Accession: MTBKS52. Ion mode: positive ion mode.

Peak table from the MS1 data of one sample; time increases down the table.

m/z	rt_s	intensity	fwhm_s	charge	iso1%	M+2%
549.533	997	5.4e1	4	-	-	-
362.929	997	5.2e1	11	-	-	-
721.582	997	5.2e1	6	-	-	-
353.306	997	5.2e1	2	-	-	-
544.494	997	4.4e1	6	-	-	-
576.556	997	1.1e2	6	-	-	-
676.668	997	1.0e2	11	-	-	-
536.516	997	1.0e2	11	-	-	-
588.550	997	1.0e2	5	-	-	-
684.651	997	6.0e1	3	-	-	-
566.892	997	3.7e1	3	-	-	-
504.444	997	3.1e1	9	-	-	-
730.718	998	5.3e1	7	-	-	-
484.481	998	4.5e1	7	-	-	-
598.634	998	4.4e1	4	-	-	-
399.332	998	3.7e1	3	-	-	-
663.452	998	2.7e1	5	-	-	-
610.629	999	1.1e2	5	-	-	-
524.521	999	1.0e2	4	-	-	-
690.697	999	8.0e1	3	-	-	-
587.526	999	5.3e1	4	-	-	-
397.322	999	4.5e1	5	-	-	-
514.532	999	4.3e1	3	-	-	-
146.981	999	3.9e1	10	-	-	-
660.650	999	1.0e2	10	-	-	-
716.712	999	5.9e1	8	-	-	-
641.577	999	4.6e1	7	-	-	-
624.639	1000	1.1e2	5	-	-	-
630.596	1000	1.0e2	7	-	-	-
672.637	1000	8.0e1	4	-	-	-
553.558	1000	7.7e1	6	-	-	-
436.354	1000	5.2e1	4	-	-	-
714.676	1000	5.1e1	5	-	-	-
521.488	1000	3.4e1	3	-	-	-
554.570	1001	1.2e2	11	-	-	-
602.566	1001	1.2e2	12	-	-	-
652.654	1001	1.0e2	7	-	-	-
526.533	1001	8.3e1	4	-	-	-
553.547	1001	6.8e1	5	-	-	-
487.371	1001	3.2e1	5	-	-	-
407.342	1001	1.7e1	4	-	-	-
144.988	1001	8.4e1	12	-	-	-
565.551	1001	7.8e1	9	-	-	-
669.565	1001	2.9e1	8	-	-	-
619.588	1002	1.0e2	7	-	-	-
635.617	1002	8.2e1	7	-	-	-
540.558	1002	8.2e1	3	-	-	-
523.491	1002	4.4e1	3	-	-	-
593.595	1002	9.2e1	5	-	-	-
654.598	1002	6.0e1	4	-	-	-
484.240	1002	2.8e1	5	-	-	-
659.624	1003	7.5e1	8	-	-	-
696.652	1003	4.9e1	4	-	-	-
506.459	1003	4.1e1	4	-	-	-
129.989	1003	3.4e1	6	-	-	-
574.529	1003	9.2e1	7	-	-	-
692.696	1003	7.9e1	5	-	-	-
265.971	1003	7.7e1	22	-	-	-
569.586	1003	5.2e1	3	-	-	-
557.480	1003	2.5e1	4	-	-	-
630.606	1004	1.2e2	3	-	-	-
609.605	1004	9.7e1	4	-	-	-
430.922	1004	9.5e1	10	-	-	-
688.672	1004	8.4e1	8	-	-	-
686.653	1004	6.8e1	7	-	-	-
469.933	1004	3.2e1	5	-	-	-
567.563	1004	9.0e1	8	-	-	-
563.527	1004	7.1e1	11	-	-	-
673.648	1004	6.9e1	5	-	-	-
770.848	1004	3.5e1	3	-	-	-
468.454	1004	3.4e1	4	-	-	-
492.462	1004	3.4e1	7	-	-	-
518.470	1005	3.8e1	4	-	-	-
726.741	1005	2.7e1	4	-	-	-
369.308	1005	2.0e1	3	-	-	-
522.503	1005	8.7e1	11	-	-	-
406.337	1005	7.2e1	7	-	-	-
627.569	1005	6.0e1	3	-	-	-
695.630	1005	3.9e1	4	-	-	-
158.971	1006	9.3e1	13	-	-	-
600.558	1006	7.0e1	3	-	-	-
702.880	1006	2.2e1	5	-	-	-
575.397	1006	1.7e1	4	-	-	-
554.569	1006	9.8e1	5	-	-	-
617.578	1006	8.0e1	4	-	-	-
577.539	1006	7.3e1	4	-	-	-
589.547	1006	7.0e1	5	-	-	-
677.662	1006	6.4e1	7	-	-	-
722.725	1006	3.8e1	3	-	-	-
780.749	1006	1.5e1	4	-	-	-
664.668	1007	1.1e2	7	1	59	-
510.511	1007	8.4e1	6	-	-	-
661.647	1007	8.4e1	6	-	-	-
700.660	1007	8.1e1	8	-	-	-
721.661	1007	6.1e1	5	-	-	-
689.659	1007	5.7e1	4	-	-	-
691.648	1007	5.4e1	3	-	-	-
654.567	1007	3.4e1	3	-	-	-
103.958	1007	2.7e1	7	-	-	-
576.556	1007	1.2e2	4	-	-	-
526.532	1007	1.0e2	5	-	-	-
649.639	1007	8.2e1	3	-	-	-
692.709	1007	8.0e1	3	-	-	-
645.608	1007	8.0e1	4	-	-	-
728.703	1007	5.2e1	7	-	-	-
718.731	1007	4.6e1	5	-	-	-
490.454	1007	2.7e1	5	-	-	-
602.574	1008	9.9e1	8	-	-	-
660.635	1008	9.6e1	3	-	-	-
652.670	1008	9.2e1	3	-	-	-
591.568	1008	8.1e1	5	-	-	-
496.492	1008	5.9e1	5	-	-	-
701.679	1008	4.3e1	6	-	-	-
585.508	1008	3.7e1	6	-	-	-
631.596	1008	9.7e1	7	-	-	-
670.640	1008	6.5e1	6	-	-	-
629.580	1008	6.3e1	10	-	-	-
494.463	1008	4.8e1	4	-	-	-
667.594	1008	4.7e1	4	-	-	-
742.700	1008	3.7e1	3	-	-	-
693.574	1008	2.9e1	5	-	-	-
478.435	1008	2.8e1	7	-	-	-
536.523	1009	1.0e2	8	-	-	-
595.587	1009	1.0e2	5	-	-	-
534.506	1009	7.9e1	4	-	-	-
537.513	1009	5.7e1	5	-	-	-
714.691	1009	4.9e1	4	-	-	-
486.266	1009	4.6e1	8	-	-	-
518.485	1009	3.9e1	4	-	-	-
146.980	1009	3.7e1	6	-	-	-
488.437	1009	1.9e1	6	-	-	-
467.425	1009	1.8e1	5	-	-	-
522.511	1009	9.4e1	4	-	-	-
702.683	1009	9.2e1	5	-	-	-
548.528	1009	8.9e1	3	-	-	-
535.498	1009	6.8e1	6	-	-	-
685.642	1009	6.0e1	15	-	-	-
484.250	1009	4.5e1	8	-	-	-
536.172	1010	1.2e2	6	-	-	-
538.526	1010	1.1e2	5	-	-	-
621.614	1010	1.1e2	10	-	-	-
678.695	1010	9.8e1	3	-	-	-
674.654	1010	9.4e1	7	-	-	-
666.678	1010	9.4e1	8	-	-	-
686.661	1010	8.0e1	5	-	-	-
406.330	1010	7.2e1	8	-	-	-
520.488	1010	6.1e1	11	-	-	-
615.560	1010	6.0e1	5	-	-	-
609.613	1010	9.1e1	5	-	-	-
633.622	1010	8.7e1	7	-	-	-
560.515	1010	8.5e1	5	-	-	-
611.627	1010	7.6e1	7	-	-	-
696.662	1010	5.9e1	5	-	-	-
671.630	1010	5.7e1	4	-	-	-
572.493	1010	4.7e1	3	-	-	-
662.662	1011	1.1e2	12	-	-	-
676.677	1011	9.8e1	5	-	-	-
443.337	1011	4.4e1	5	-	-	-
516.453	1011	3.0e1	5	-	-	-
568.582	1011	1.2e2	9	-	-	-
588.552	1011	1.1e2	15	-	-	-
565.544	1011	8.4e1	6	-	-	-
699.648	1011	5.5e1	3	-	-	-
712.670	1011	4.7e1	6	-	-	-
607.598	1012	1.1e2	9	-	-	-
644.615	1012	1.1e2	22	-	-	-
540.552	1012	8.9e1	10	-	-	-
643.596	1012	7.0e1	10	-	-	-
718.711	1012	6.4e1	5	-	-	-
641.573	1012	6.2e1	5	-	-	-
539.536	1012	5.5e1	2	-	-	-
747.718	1012	4.1e1	4	-	-	-
605.920	1012	2.4e1	5	-	-	-
624.634	1012	1.1e2	13	-	-	-
144.985	1012	6.6e1	6	-	-	-
556.576	1012	5.6e1	3	-	-	-
586.522	1013	7.7e1	6	-	-	-
575.521	1013	7.1e1	5	-	-	-
705.683	1013	5.5e1	4	-	-	-
506.473	1013	5.4e1	9	-	-	-
186.154	1013	2.4e1	6	-	-	-
674.664	1013	8.8e1	3	-	-	-
633.599	1014	9.9e1	11	-	-	-
115.089	1014	8.9e1	15	-	-	-
526.534	1014	8.8e1	4	-	-	-
670.623	1014	7.9e1	3	-	-	-
704.700	1014	6.7e1	6	-	-	-
684.636	1014	6.2e1	4	-	-	-
708.699	1014	6.1e1	5	-	-	-
494.480	1014	5.4e1	4	-	-	-
547.485	1014	5.1e1	7	-	-	-
111.019	1014	1.8e1	5	-	-	-
635.626	1014	1.0e2	10	-	-	-
623.624	1014	9.4e1	7	-	-	-
560.528	1014	7.9e1	5	-	-	-
656.610	1014	7.7e1	6	-	-	-
673.631	1014	6.9e1	7	-	-	-
694.687	1014	5.6e1	4	-	-	-
703.683	1014	5.0e1	6	-	-	-
147.938	1014	2.7e1	9	-	-	-
